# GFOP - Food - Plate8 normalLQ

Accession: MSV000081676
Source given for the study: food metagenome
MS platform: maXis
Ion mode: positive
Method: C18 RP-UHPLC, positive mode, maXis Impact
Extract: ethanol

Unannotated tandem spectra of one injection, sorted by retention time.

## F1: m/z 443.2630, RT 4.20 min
m/z (Th)   I(rel)
---------------------
87.043     27.6
89.058     72.5
99.042     30.7
111.042    24.6
122.063    30.4
129.052    15.0
131.068    12.2
133.083    100.0
144.075    22.8
155.067    28.1
166.087    13.4
177.108    32.9
261.127    11.6
305.150    13.1
349.177    14.1
391.185    13.8
393.200    13.0
435.212    12.6

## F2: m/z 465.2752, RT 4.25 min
m/z (Th)   I(rel)
---------------------
87.043     27.1
89.058     73.1
99.042     28.1
111.041    26.7
122.062    24.9
129.052    13.7
131.067    12.0
133.083    100.0
144.075    24.0
155.067    28.5
166.087    12.0
177.108    34.5
349.176    12.5
391.184    10.9
393.201    12.6
435.211    12.3
437.226    11.1
463.241    13.9

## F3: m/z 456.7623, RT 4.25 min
m/z (Th)   I(rel)
---------------------
87.043     39.6
89.059     83.4
99.042     30.7
100.050    11.9
111.042    31.1
113.057    9.3
122.063    30.9
125.057    9.0
129.051    15.5
131.067    10.7
133.083    100.0
144.075    21.7
155.067    28.5
166.088    10.4
173.077    9.1
177.108    31.4
199.091    9.5
437.225    8.8

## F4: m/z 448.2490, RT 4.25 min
m/z (Th)   I(rel)
---------------------
69.033     10.1
83.048     9.6
87.043     41.7
89.058     89.7
99.042     42.6
100.049    17.7
111.042    41.0
122.062    39.7
125.057    9.7
129.051    16.6
131.067    11.6
133.083    100.0
137.056    10.0
144.075    19.8
155.066    35.7
173.077    9.8
177.108    24.6
199.092    10.5

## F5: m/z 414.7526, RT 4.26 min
m/z (Th)   I(rel)
---------------------
58.044     10.0
80.054     10.2
87.042     65.3
89.058     96.9
102.067    20.7
113.058    13.7
124.079    23.3
131.067    46.3
133.083    100.0
175.094    14.4
177.107    31.8
202.117    10.1
215.124    23.4
219.118    17.1
226.120    9.7
230.149    34.6
240.133    11.7
324.192    28.9

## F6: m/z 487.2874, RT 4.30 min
m/z (Th)   I(rel)
---------------------
87.043     27.4
89.058     74.4
99.042     27.1
111.042    23.9
122.062    21.9
129.052    13.3
131.067    11.0
133.083    100.0
144.075    20.8
155.067    24.0
166.088    12.5
175.093    11.5
177.108    37.6
393.201    12.1
435.211    11.4
437.225    12.9
479.235    9.7
481.251    10.1

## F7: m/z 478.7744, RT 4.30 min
m/z (Th)   I(rel)
---------------------
87.043     31.3
89.058     88.2
99.042     30.3
100.049    8.8
111.042    27.0
122.062    26.0
129.051    15.7
131.067    9.3
133.083    100.0
134.086    8.2
144.075    20.5
155.067    25.8
166.087    9.5
173.077    9.0
177.108    31.0
199.092    8.0
349.176    8.2
437.226    8.3

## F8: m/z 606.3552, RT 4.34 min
m/z (Th)   I(rel)
---------------------
87.043     13.7
89.058     50.2
111.042    11.3
131.068    9.8
133.083    100.0
137.056    9.3
155.067    15.2
177.108    37.1
195.119    12.1
199.092    10.5
239.144    15.3
243.117    9.8
283.168    9.4
287.142    10.0
331.168    10.5
393.201    11.9
437.225    16.5
481.251    12.4

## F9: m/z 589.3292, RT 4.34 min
m/z (Th)   I(rel)
---------------------
87.043     14.5
89.058     60.7
111.042    15.7
113.057    10.2
131.066    8.4
133.083    100.0
134.086    7.0
137.057    10.1
155.067    17.2
175.093    8.7
177.108    27.7
195.118    8.3
199.092    8.1
239.144    9.1
243.117    7.6
283.170    6.7
287.143    10.7
331.169    5.8

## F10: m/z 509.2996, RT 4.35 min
m/z (Th)   I(rel)
---------------------
87.043     22.3
89.058     66.6
99.043     23.3
100.050    8.0
111.041    21.4
122.062    20.5
129.052    12.1
131.067    10.8
133.083    100.0
144.074    19.2
155.066    24.4
166.087    12.4
177.108    33.9
349.175    9.1
393.199    8.8
437.224    9.8
481.251    9.5
507.265    14.5

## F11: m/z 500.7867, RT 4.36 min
m/z (Th)   I(rel)
---------------------
69.033     7.1
87.042     29.1
89.058     67.2
99.042     23.6
102.066    9.0
111.042    21.4
113.058    9.5
122.062    19.9
129.051    11.5
131.068    11.9
133.083    100.0
134.087    9.7
144.075    18.8
155.067    22.8
166.088    7.6
175.092    10.1
177.108    33.8
199.092    7.6

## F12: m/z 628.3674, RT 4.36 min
m/z (Th)   I(rel)
---------------------
87.043     10.3
89.058     43.7
111.042    10.7
133.083    100.0
155.067    14.8
177.108    39.9
195.118    10.9
199.092    12.1
239.143    13.2
243.117    12.1
283.168    11.9
287.142    12.5
305.149    8.6
327.194    9.5
331.167    10.6
393.201    12.4
437.226    14.3
481.250    12.8

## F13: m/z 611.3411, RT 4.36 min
m/z (Th)   I(rel)
---------------------
87.042     13.9
89.058     54.9
111.042    14.5
113.057    7.0
131.067    7.3
133.083    100.0
134.086    8.1
137.056    10.5
155.067    15.5
175.092    6.8
177.108    33.8
195.118    7.1
199.092    11.1
239.143    9.6
243.117    9.0
283.168    6.4
287.142    8.2
331.167    7.5

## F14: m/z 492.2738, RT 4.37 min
m/z (Th)   I(rel)
---------------------
73.028     4.0
80.053     5.8
87.043     11.4
89.058     58.2
102.066    17.5
111.042    4.6
111.070    4.4
124.078    16.7
131.068    4.8
133.083    100.0
134.086    10.2
144.074    13.0
146.091    7.6
155.095    9.9
166.087    6.2
177.108    44.7
178.111    5.0
221.132    8.8

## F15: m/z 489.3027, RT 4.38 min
m/z (Th)   I(rel)
---------------------
73.027     4.5
80.053     8.6
87.043     8.4
89.058     67.2
102.065    19.4
111.071    4.9
124.078    20.1
131.067    4.3
133.083    100.0
134.086    7.3
144.074    8.7
146.091    7.0
155.095    10.5
166.086    3.9
175.092    4.5
177.108    43.5
178.112    3.6
221.133    10.0

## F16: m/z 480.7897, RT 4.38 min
m/z (Th)   I(rel)
---------------------
73.027     8.4
80.054     14.0
87.043     11.9
89.058     74.1
102.066    27.9
124.078    22.4
129.051    8.0
131.067    6.1
133.083    100.0
134.086    7.7
146.091    7.0
147.061    12.1
155.095    11.2
177.108    42.3
189.070    6.9
217.066    6.8
218.058    12.7
220.073    9.1

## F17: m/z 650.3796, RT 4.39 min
m/z (Th)   I(rel)
---------------------
87.042     9.9
89.058     43.9
111.041    9.2
133.083    100.0
137.056    8.5
155.067    14.9
177.108    41.4
195.118    9.2
199.092    10.9
239.143    12.5
243.117    12.2
283.168    11.3
287.142    12.8
331.167    10.3
375.193    8.9
393.200    10.2
437.225    11.0
481.250    9.9

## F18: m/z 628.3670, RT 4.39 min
m/z (Th)   I(rel)
---------------------
87.043     14.4
89.058     52.6
111.042    11.4
131.067    8.1
133.083    100.0
155.066    14.1
175.092    8.0
177.108    36.4
195.118    7.9
199.091    9.2
239.143    9.6
243.116    8.7
283.167    8.1
287.141    8.2
331.167    8.3
393.199    7.6
437.224    7.9
481.248    9.7

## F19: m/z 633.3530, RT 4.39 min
m/z (Th)   I(rel)
---------------------
87.043     11.8
89.058     51.1
111.041    11.0
113.057    7.7
131.067    7.7
133.083    100.0
134.086    6.8
137.056    10.0
155.066    16.8
175.092    7.0
177.108    30.4
195.118    7.5
199.091    9.1
239.142    8.6
243.117    8.9
287.142    9.7
331.167    8.8
630.313    7.9

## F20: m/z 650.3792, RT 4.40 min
m/z (Th)   I(rel)
---------------------
87.043     12.8
89.058     52.9
111.041    9.5
133.083    100.0
155.066    13.0
177.108    39.3
195.118    9.9
199.091    8.6
239.143    11.9
243.117    11.3
283.168    11.8
287.141    11.5
327.194    9.3
331.167    9.2
393.200    11.4
437.225    12.9
481.250    12.4
525.275    8.7

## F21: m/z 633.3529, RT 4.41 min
m/z (Th)   I(rel)
---------------------
87.043     13.4
89.058     54.1
111.042    10.6
113.057    6.9
131.067    6.4
133.083    100.0
134.086    7.2
137.057    9.9
155.066    13.5
175.092    7.0
177.108    32.9
195.118    7.9
199.091    7.4
239.143    7.4
243.117    9.2
283.168    6.8
287.141    9.7
331.166    6.8

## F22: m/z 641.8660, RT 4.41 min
m/z (Th)   I(rel)
---------------------
87.043     12.0
89.058     47.0
111.041    9.6
131.067    8.8
133.083    100.0
137.056    8.5
155.066    10.6
177.108    38.0
195.118    9.6
199.092    7.8
239.144    10.4
243.116    8.1
283.168    9.6
287.142    9.2
327.194    7.4
331.166    7.8
437.226    8.7
481.251    7.8

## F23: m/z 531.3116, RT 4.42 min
m/z (Th)   I(rel)
---------------------
87.043     23.4
89.058     66.9
99.042     16.9
102.066    9.6
111.042    13.9
122.063    12.7
129.051    8.4
131.067    9.8
133.083    100.0
134.085    8.2
144.075    22.1
155.067    16.9
166.086    13.2
177.107    38.8
221.131    8.4
283.170    7.9
437.227    10.0
529.250    10.2

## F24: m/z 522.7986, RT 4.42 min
m/z (Th)   I(rel)
---------------------
83.047     7.9
87.043     26.8
89.058     73.1
99.042     10.0
111.042    14.0
113.055    6.4
122.063    7.9
124.077    6.2
131.065    7.5
133.083    100.0
134.085    9.1
137.057    11.6
147.036    16.6
155.065    12.1
160.043    11.7
166.086    6.8
177.108    34.3
199.091    5.7

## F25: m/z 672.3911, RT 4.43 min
m/z (Th)   I(rel)
---------------------
87.042     11.0
89.058     47.0
111.041    8.5
131.067    8.5
133.082    100.0
155.067    12.0
177.108    40.0
199.091    9.2
239.143    12.4
243.117    10.6
283.168    12.3
287.141    10.8
327.193    9.6
331.167    9.6
393.200    9.9
437.225    11.9
481.250    11.7
525.275    9.2

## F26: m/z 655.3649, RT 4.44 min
m/z (Th)   I(rel)
---------------------
87.042     11.6
89.058     49.8
111.042    9.3
113.057    7.8
131.067    8.2
133.082    100.0
134.086    7.3
137.056    9.0
155.067    14.7
175.092    6.5
177.108    35.8
199.091    6.9
239.143    7.4
243.116    8.2
283.169    6.4
287.141    9.6
331.167    6.7
375.193    6.2

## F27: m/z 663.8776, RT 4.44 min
m/z (Th)   I(rel)
---------------------
87.043     11.3
89.058     44.5
111.042    8.0
131.067    7.4
133.082    100.0
155.066    12.0
175.093    7.3
177.108    40.1
195.117    7.6
199.091    8.7
221.132    7.8
239.143    10.6
243.116    10.0
283.168    10.8
287.141    10.2
327.192    7.6
331.166    8.2
481.250    7.9

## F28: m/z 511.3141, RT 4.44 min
m/z (Th)   I(rel)
---------------------
80.054     11.2
87.042     8.7
89.058     67.3
102.065    18.0
111.042    4.6
124.077    23.5
131.067    6.8
133.082    100.0
134.086    5.0
137.056    5.8
144.073    10.0
146.090    8.7
155.096    9.5
177.107    40.4
221.134    9.6
229.148    5.5
363.198    6.3
509.280    80.6

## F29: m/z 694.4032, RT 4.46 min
m/z (Th)   I(rel)
---------------------
87.043     10.7
89.058     46.7
131.067    8.6
133.082    100.0
155.066    12.5
175.092    8.0
177.107    41.5
199.091    9.5
221.133    9.0
239.143    11.6
243.116    10.2
283.168    10.7
287.141    11.7
327.193    8.7
331.166    10.6
375.191    8.8
437.225    10.7
481.249    9.8

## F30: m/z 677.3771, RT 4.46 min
m/z (Th)   I(rel)
---------------------
87.042     11.8
89.058     48.6
111.041    9.4
113.057    7.0
131.067    8.0
133.082    100.0
134.086    7.8
137.056    10.1
155.066    13.0
175.092    7.0
177.107    37.8
199.091    8.1
239.142    7.5
243.116    8.4
283.168    7.0
287.142    9.0
331.166    7.9
674.338    9.9

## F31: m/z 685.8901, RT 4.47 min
m/z (Th)   I(rel)
---------------------
87.042     10.2
89.058     44.9
111.041    7.6
131.067    7.6
133.082    100.0
134.085    7.6
137.056    7.7
155.066    12.4
175.092    7.7
177.107    39.2
195.118    7.7
199.091    8.3
239.143    11.5
243.117    8.5
283.168    11.2
287.141    8.8
327.192    9.5
331.167    9.4

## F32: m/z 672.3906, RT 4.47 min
m/z (Th)   I(rel)
---------------------
87.043     11.2
89.058     56.2
111.041    9.3
113.057    7.1
131.066    8.0
133.082    100.0
137.056    9.5
155.066    12.0
177.108    36.6
239.143    8.4
243.116    6.9
283.167    8.2
287.141    9.0
327.192    6.3
331.167    7.5
371.218    7.2
375.190    6.7
481.251    6.7

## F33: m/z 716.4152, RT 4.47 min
m/z (Th)   I(rel)
---------------------
87.042     8.8
89.058     41.1
131.067    7.6
133.082    100.0
137.056    7.8
155.066    12.0
175.092    8.2
177.108    43.5
199.091    9.0
221.132    8.4
239.142    10.9
243.116    9.6
283.168    10.7
287.142    10.5
327.193    9.3
331.167    10.5
375.192    10.2
419.216    7.8

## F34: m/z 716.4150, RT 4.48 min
m/z (Th)   I(rel)
---------------------
87.042     10.2
89.058     45.6
131.067    9.0
133.082    100.0
155.066    11.9
175.092    8.9
177.107    41.5
199.091    8.8
221.132    8.3
239.143    11.9
243.116    9.8
283.167    11.0
287.141    11.3
327.192    8.7
331.166    10.1
375.191    9.4
437.224    8.3
481.250    8.2

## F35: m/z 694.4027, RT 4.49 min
m/z (Th)   I(rel)
---------------------
87.042     10.1
89.058     49.1
111.041    7.5
131.067    8.0
133.082    100.0
155.066    10.9
175.092    7.8
177.107    40.3
199.091    7.8
239.143    9.8
243.115    8.2
283.167    9.5
287.141    8.9
327.193    8.7
331.166    8.2
437.225    7.9
481.250    9.9
525.274    7.7

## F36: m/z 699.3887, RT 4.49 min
m/z (Th)   I(rel)
---------------------
87.042     11.2
89.058     45.4
111.041    8.0
131.067    8.6
133.082    100.0
134.086    8.1
137.056    8.7
155.066    11.7
175.091    7.5
177.107    38.8
199.091    7.7
243.116    8.3
283.168    7.4
287.141    9.4
331.165    9.2
375.191    7.2
696.348    12.5
696.851    8.4

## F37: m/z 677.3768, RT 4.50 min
m/z (Th)   I(rel)
---------------------
87.042     14.7
89.058     50.7
111.042    6.1
113.057    7.2
131.067    10.1
133.082    100.0
134.085    6.2
137.056    6.5
155.066    10.5
175.090    7.4
177.108    35.7
195.117    6.0
221.132    6.4
239.141    7.8
243.117    7.3
283.167    6.3
287.138    7.0
331.167    6.5

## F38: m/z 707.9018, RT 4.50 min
m/z (Th)   I(rel)
---------------------
87.042     9.1
89.058     42.5
133.082    100.0
134.086    7.5
137.056    7.0
155.066    10.8
175.091    7.5
177.108    39.8
199.091    7.1
221.132    6.9
239.142    10.0
243.117    7.1
283.167    10.8
287.141    8.8
327.192    9.6
331.165    8.1
371.218    7.8
375.191    8.0

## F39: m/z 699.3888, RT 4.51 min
m/z (Th)   I(rel)
---------------------
87.042     12.8
89.058     54.1
111.041    8.7
113.057    7.9
131.066    8.1
133.082    100.0
134.086    8.2
137.056    7.4
155.066    10.2
175.091    6.6
177.107    35.3
195.117    5.8
199.091    5.5
239.142    6.2
243.116    6.3
283.167    6.6
287.141    7.0
331.166    6.6

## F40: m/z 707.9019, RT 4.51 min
m/z (Th)   I(rel)
---------------------
87.043     10.4
89.058     43.8
131.067    7.3
133.082    100.0
134.086    9.0
155.066    8.7
175.092    7.5
177.107    40.3
221.132    8.5
239.142    10.6
243.116    7.1
283.167    11.3
287.141    8.1
327.192    9.4
331.165    6.6
371.218    6.8
375.191    6.3
481.249    6.5

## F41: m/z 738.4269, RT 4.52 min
m/z (Th)   I(rel)
---------------------
87.043     8.4
89.058     39.3
131.067    8.4
133.082    100.0
155.066    11.7
175.092    8.1
177.107    43.7
221.132    9.5
239.142    9.5
243.116    8.5
283.167    10.8
287.141    10.6
327.192    9.4
331.166    10.4
375.190    8.4
437.224    7.8
481.248    9.1
525.274    7.7

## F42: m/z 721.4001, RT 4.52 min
m/z (Th)   I(rel)
---------------------
87.042     9.5
89.058     43.3
111.041    7.2
131.066    7.6
133.082    100.0
134.085    7.8
137.056    7.2
155.066    11.6
175.092    7.9
177.107    38.5
199.091    7.5
221.132    6.9
243.116    7.1
287.140    7.1
331.166    8.3
375.191    7.6
718.361    12.0
718.864    8.3

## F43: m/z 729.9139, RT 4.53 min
m/z (Th)   I(rel)
---------------------
87.042     9.8
89.058     44.6
131.066    8.0
133.082    100.0
137.056    7.4
155.066    10.3
175.092    8.0
177.107    41.2
199.091    7.5
221.132    8.9
239.142    10.6
243.116    7.7
283.167    10.4
287.141    8.4
327.192    10.5
331.165    8.5
371.217    7.0
375.191    7.4

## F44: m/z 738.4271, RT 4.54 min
m/z (Th)   I(rel)
---------------------
87.042     10.9
89.058     47.4
131.067    9.5
133.082    100.0
155.066    9.3
175.092    7.8
177.107    42.7
221.132    7.8
239.142    9.6
243.116    7.8
283.168    10.8
287.140    8.7
327.192    9.3
331.165    8.9
375.190    7.9
437.223    8.2
481.249    9.5
525.273    9.6

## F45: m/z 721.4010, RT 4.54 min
m/z (Th)   I(rel)
---------------------
87.042     10.2
89.058     50.3
111.041    6.0
113.057    6.0
131.066    8.7
133.082    100.0
134.086    7.4
137.056    6.2
155.066    9.4
175.091    7.5
177.107    37.0
199.091    5.6
239.142    6.0
243.116    6.1
283.166    6.4
287.141    7.5
331.166    6.5
375.190    5.9

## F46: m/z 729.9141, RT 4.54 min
m/z (Th)   I(rel)
---------------------
87.043     10.9
89.058     41.7
131.067    8.9
133.082    100.0
134.086    8.0
155.066    8.4
175.091    7.7
177.108    41.4
221.132    8.3
239.142    10.7
243.116    6.8
283.168    12.0
287.141    7.4
327.193    10.1
331.165    6.8
371.218    7.7
415.242    6.8
481.247    7.0

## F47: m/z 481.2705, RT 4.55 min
m/z (Th)   I(rel)
---------------------
87.042     18.4
89.058     72.9
91.044     6.0
95.047     6.4
99.041     9.6
102.065    9.3
109.061    5.0
111.040    20.2
113.056    11.5
124.077    4.9
131.067    7.8
133.082    100.0
134.086    7.7
137.056    18.6
155.066    11.8
177.108    31.3
218.058    7.0
239.142    5.5

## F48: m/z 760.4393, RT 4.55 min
m/z (Th)   I(rel)
---------------------
87.042     8.3
89.058     37.7
131.067    8.3
133.082    100.0
155.066    9.1
175.091    8.2
177.107    45.7
221.132    9.4
239.142    9.2
243.116    8.6
283.167    10.5
287.141    9.9
327.192    9.4
331.166    8.9
375.191    8.3
419.216    8.0
481.248    8.8
525.274    8.7

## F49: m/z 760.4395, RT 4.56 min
m/z (Th)   I(rel)
---------------------
87.042     9.9
89.058     44.2
131.067    8.2
133.082    100.0
155.066    9.1
175.092    7.4
177.107    41.5
221.132    9.3
239.143    8.6
283.167    10.5
287.141    9.2
327.192    10.1
331.165    8.4
371.217    8.0
375.191    7.7
437.223    7.0
481.248    9.3
525.273    8.5

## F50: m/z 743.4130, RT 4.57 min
m/z (Th)   I(rel)
---------------------
87.042     11.9
89.058     44.5
131.067    7.9
133.082    100.0
134.086    8.6
137.057    7.3
155.066    9.1
175.092    7.3
177.107    38.3
221.132    6.9
239.142    5.8
243.116    6.0
283.167    6.8
287.141    6.2
327.192    6.4
331.167    6.8
375.192    6.1
419.216    6.0

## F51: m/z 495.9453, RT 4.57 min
m/z (Th)   I(rel)
---------------------
73.028     5.6
87.042     23.2
89.058     87.4
91.045     8.2
95.047     9.6
99.042     8.4
109.062    5.0
111.041    15.5
113.056    9.1
131.067    8.1
133.082    100.0
134.085    9.5
137.056    19.3
155.066    14.3
177.107    29.5
195.117    5.9
239.142    6.3
287.140    4.8

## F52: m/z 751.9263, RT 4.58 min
m/z (Th)   I(rel)
---------------------
87.042     10.9
89.058     45.5
113.057    6.3
131.066    8.1
133.082    100.0
134.086    6.8
137.056    6.6
155.066    8.6
175.092    8.1
177.107    40.3
221.132    8.5
239.143    8.7
283.167    8.7
287.140    6.4
327.192    9.2
331.166    6.2
371.218    8.6
415.243    7.5

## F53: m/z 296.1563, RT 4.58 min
m/z (Th)   I(rel)
---------------------
224.101    2.2
225.108    3.6
238.080    4.1
238.116    6.5
253.102    12.9
254.106    2.7
266.110    19.2
267.115    5.4
268.125    6.4
281.133    100.0
282.136    17.2
283.143    2.3
296.156    44.3

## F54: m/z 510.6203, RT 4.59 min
m/z (Th)   I(rel)
---------------------
73.028     4.9
87.042     21.8
89.058     83.3
91.045     8.1
95.047     7.0
99.041     7.6
111.041    11.9
113.057    10.6
124.077    5.4
131.067    8.2
133.082    100.0
134.085    7.2
137.056    14.1
155.066    11.5
177.107    27.2
195.117    5.4
199.091    5.6
239.142    5.0

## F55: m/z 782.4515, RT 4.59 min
m/z (Th)   I(rel)
---------------------
87.042     9.0
89.058     39.0
131.067    8.3
133.082    100.0
134.086    7.2
155.066    7.7
175.092    7.2
177.107    44.9
221.132    9.7
239.142    7.7
283.167    10.6
287.141    7.5
327.192    9.6
331.166    8.0
371.218    7.9
375.191    7.8
481.249    8.3
525.273    9.4

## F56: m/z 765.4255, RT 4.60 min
m/z (Th)   I(rel)
---------------------
87.042     10.5
89.058     45.0
111.041    6.5
131.066    7.0
133.082    100.0
134.085    7.6
137.056    6.7
155.066    9.4
175.092    8.6
177.107    42.3
221.132    7.2
239.142    6.3
243.116    6.2
283.167    7.0
287.140    6.4
327.193    6.3
331.166    6.6
419.215    6.2

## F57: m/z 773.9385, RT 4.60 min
m/z (Th)   I(rel)
---------------------
87.043     9.0
89.058     42.1
113.057    5.5
131.067    8.1
133.082    100.0
134.086    6.9
155.065    6.8
175.091    7.4
177.107    42.0
221.132    8.5
239.143    8.8
283.168    10.5
287.140    6.7
327.193    9.2
331.164    5.7
371.220    8.4
415.242    8.6
481.246    5.5

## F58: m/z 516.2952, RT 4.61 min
m/z (Th)   I(rel)
---------------------
87.042     19.7
89.058     75.7
91.045     6.3
111.040    9.0
113.056    13.6
131.066    6.5
133.082    100.0
134.086    7.1
137.056    11.0
155.066    12.8
177.107    34.7
195.118    7.8
221.132    5.9
283.168    5.5
349.173    6.5
393.199    7.5
437.222    14.6
481.250    19.1

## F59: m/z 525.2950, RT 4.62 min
m/z (Th)   I(rel)
---------------------
87.042     21.9
89.058     82.6
91.045     6.3
95.047     6.9
99.042     7.1
111.041    13.5
113.057    10.9
131.066    7.7
133.082    100.0
134.086    7.6
137.056    15.0
155.066    11.9
157.081    4.5
175.091    4.6
177.107    27.7
199.091    4.5
221.132    4.7
239.142    7.6

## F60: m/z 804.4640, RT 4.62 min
m/z (Th)   I(rel)
---------------------
87.042     9.0
89.058     37.2
131.066    8.7
133.082    100.0
134.085    7.3
175.092    7.9
177.107    43.9
221.132    10.5
239.142    7.5
283.167    9.0
287.141    7.1
327.192    9.0
371.217    8.4
375.190    8.3
415.242    7.2
419.215    7.0
481.249    7.9
525.272    7.9

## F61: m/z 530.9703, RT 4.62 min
m/z (Th)   I(rel)
---------------------
87.042     16.7
89.058     80.3
95.047     6.3
111.041    9.1
113.057    13.6
131.066    6.5
133.082    100.0
134.085    9.5
137.056    12.3
155.065    12.4
177.107    34.8
195.117    6.4
239.142    6.6
349.173    7.6
393.199    8.7
437.222    13.6
481.248    13.2
525.273    16.7

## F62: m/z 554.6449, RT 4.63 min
m/z (Th)   I(rel)
---------------------
87.042     14.1
89.058     65.7
99.042     6.4
111.041    10.1
113.057    9.4
131.067    7.6
133.082    100.0
134.086    8.1
137.056    10.5
155.066    12.0
175.091    6.1
177.107    36.2
239.142    7.7
283.167    7.0
393.197    6.6
437.223    8.5
481.250    13.1
525.274    11.8

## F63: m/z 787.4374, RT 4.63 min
m/z (Th)   I(rel)
---------------------
87.043     9.7
89.058     46.3
131.066    9.0
133.082    100.0
134.086    8.3
137.056    6.1
155.066    8.2
175.091    8.6
177.107    44.5
199.090    5.1
221.131    7.2
239.141    6.6
283.167    6.8
327.192    6.3
331.166    6.2
371.217    6.1
375.190    5.2
419.216    6.0

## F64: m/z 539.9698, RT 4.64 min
m/z (Th)   I(rel)
---------------------
87.042     19.0
89.058     77.1
91.045     6.1
95.046     4.8
99.042     6.2
111.041    10.7
113.057    10.3
124.077    4.4
131.066    5.8
133.082    100.0
134.086    5.6
137.056    12.8
155.066    10.7
177.107    28.9
195.118    4.8
199.091    4.5
239.141    6.0
283.167    4.6

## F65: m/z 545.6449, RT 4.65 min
m/z (Th)   I(rel)
---------------------
87.042     14.6
89.058     68.4
111.041    10.9
113.057    9.5
131.066    7.7
133.082    100.0
134.085    8.2
137.056    10.9
155.066    9.6
177.107    34.1
195.116    6.6
239.142    9.0
283.167    6.4
349.172    6.8
393.198    7.5
437.223    10.3
481.247    13.1
525.272    14.3

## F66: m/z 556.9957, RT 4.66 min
m/z (Th)   I(rel)
---------------------
87.042     16.3
89.058     68.7
95.047     5.7
99.041     5.9
111.041    10.0
113.057    9.9
131.066    7.5
133.082    100.0
134.085    7.3
137.056    12.3
155.066    10.5
175.091    5.9
177.107    29.7
199.090    5.6
239.141    5.4
437.222    6.4
481.247    8.5
525.271    7.5

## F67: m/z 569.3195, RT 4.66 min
m/z (Th)   I(rel)
---------------------
87.042     14.1
89.058     59.8
111.041    7.9
113.057    8.4
131.066    7.2
133.082    100.0
134.086    6.4
137.056    10.2
155.066    11.0
175.092    6.3
177.107    36.4
221.131    6.7
239.142    7.6
283.167    6.1
393.199    6.1
437.224    8.5
481.248    10.6
525.273    9.9

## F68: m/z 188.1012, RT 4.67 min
m/z (Th)   I(rel)
---------------------
130.061    2.6
144.076    10.4
145.084    100.0
146.087    9.8
173.078    18.0
174.082    2.1

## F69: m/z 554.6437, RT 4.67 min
m/z (Th)   I(rel)
---------------------
87.042     17.5
89.058     63.9
91.045     5.0
95.046     4.8
99.041     4.4
102.066    4.3
111.041    10.2
113.057    9.4
131.067    7.2
133.082    100.0
134.085    6.6
137.055    10.5
155.065    9.9
175.091    5.2
177.107    31.1
195.116    3.7
239.142    4.4
283.166    4.1

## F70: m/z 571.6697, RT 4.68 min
m/z (Th)   I(rel)
---------------------
87.042     15.4
89.058     63.7
95.046     5.8
111.041    9.1
113.057    8.6
131.066    8.8
133.082    100.0
134.085    6.8
137.055    10.7
155.066    10.0
175.092    6.1
177.106    33.8
199.091    5.4
283.166    5.8
437.222    6.0
481.247    7.7
525.272    8.4
569.297    6.6

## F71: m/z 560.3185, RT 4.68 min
m/z (Th)   I(rel)
---------------------
87.042     16.3
89.058     72.1
91.044     7.7
99.041     5.8
111.041    8.4
113.057    11.2
131.067    8.5
133.082    100.0
137.054    7.5
155.066    11.2
177.107    32.4
195.118    7.5
239.143    6.5
283.167    6.8
393.198    6.3
437.222    9.6
481.246    11.9
525.272    18.7

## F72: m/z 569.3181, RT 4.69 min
m/z (Th)   I(rel)
---------------------
87.042     15.9
89.058     64.9
91.045     4.5
95.047     4.2
99.042     5.4
102.064    4.7
111.041    9.6
113.057    9.4
131.066    6.6
133.082    100.0
134.085    6.8
137.055    10.9
155.065    10.1
175.091    4.9
177.106    32.3
195.118    5.2
221.132    5.2
239.142    6.1

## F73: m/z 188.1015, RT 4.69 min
m/z (Th)   I(rel)
---------------------
130.061    6.7
144.076    25.4
145.084    100.0
146.087    18.8
173.078    27.1
174.082    3.2
188.101    3.2

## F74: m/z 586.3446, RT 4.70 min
m/z (Th)   I(rel)
---------------------
87.042     15.1
89.057     58.2
111.041    7.2
113.057    8.9
131.065    6.3
133.082    100.0
134.085    7.7
137.055    9.8
155.066    10.0
175.091    5.6
177.107    34.7
221.132    6.2
239.142    6.4
283.165    5.1
437.221    5.6
481.246    6.9
525.272    7.1
569.296    5.9
